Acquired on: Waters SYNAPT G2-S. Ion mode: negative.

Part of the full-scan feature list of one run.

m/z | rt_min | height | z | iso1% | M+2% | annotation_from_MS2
481.131 | 3.96 | 1.5e4 | 1 | 22 | - |
283.117 | 3.96 | 6.5e3 | - | - | - |
377.144 | 3.96 | 6.3e3 | 1 | 19 | - |
445.206 | 3.96 | 5.2e3 | - | - | - |
399.127 | 3.96 | 3.9e3 | - | - | - |
229.144 | 3.96 | 3.6e3 | - | - | - |
239.128 | 3.96 | 3.0e3 | - | - | - |
385.167 | 4.04 | 8.0e4 | - | - | - |
199.007 | 4.04 | 2.3e4 | - | - | - |
359.132 | 4.04 | 2.0e4 | 1 | 19 | - |
183.102 | 4.04 | 1.5e4 | - | - | - |
363.164 | 4.04 | 1.5e4 | 1 | 20 | - |
271.060 | 4.04 | 9.3e3 | - | - | - |
457.132 | 4.04 | 9.0e3 | 1 | 22 | - |
555.241 | 4.04 | 8.9e3 | - | - | - |
427.120 | 4.04 | 7.4e3 | - | - | - |
289.164 | 4.04 | 6.3e3 | - | - | - |
387.165 | 4.04 | 5.7e3 | - | - | - |
245.139 | 4.04 | 5.3e3 | - | - | - |
473.128 | 4.04 | 4.7e3 | 1 | 24 | 9 |
263.090 | 4.04 | 3.4e3 | - | - | - |
197.118 | 4.04 | 3.2e3 | - | - | - |
453.154 | 4.04 | 3.0e3 | - | - | - |
425.143 | 4.10 | 1.4e5 | - | - | - | C20H25O10-
204.066 | 4.10 | 9.4e4 | - | - | - |
175.024 | 4.10 | 1.6e4 | - | - | - |
479.114 | 4.10 | 3.8e3 | 1 | 23 | - |
373.149 | 4.18 | 3.2e3 | - | - | - |
401.180 | 4.18 | 2.5e3 | - | - | - |
217.017 | 4.24 | 4.8e4 | 1 | 8 | 4 | C8H9O5S-
287.149 | 4.24 | 7.8e3 | - | - | - |
405.174 | 4.24 | 4.9e3 | - | - | - |
137.061 | 4.24 | 4.7e3 | - | - | - |
309.131 | 4.24 | 2.8e3 | - | - | - |
447.184 | 4.32 | 2.1e4 | 1 | 22 | - |
469.166 | 4.32 | 5.5e3 | - | - | - |
265.106 | 4.32 | 4.7e3 | - | - | - |
485.068 | 4.32 | 3.1e3 | - | - | - |
345.154 | 4.37 | 2.1e5 | 1 | 15 | 2 | C16H25O8-
485.164 | 4.37 | 6.3e4 | - | - | - |
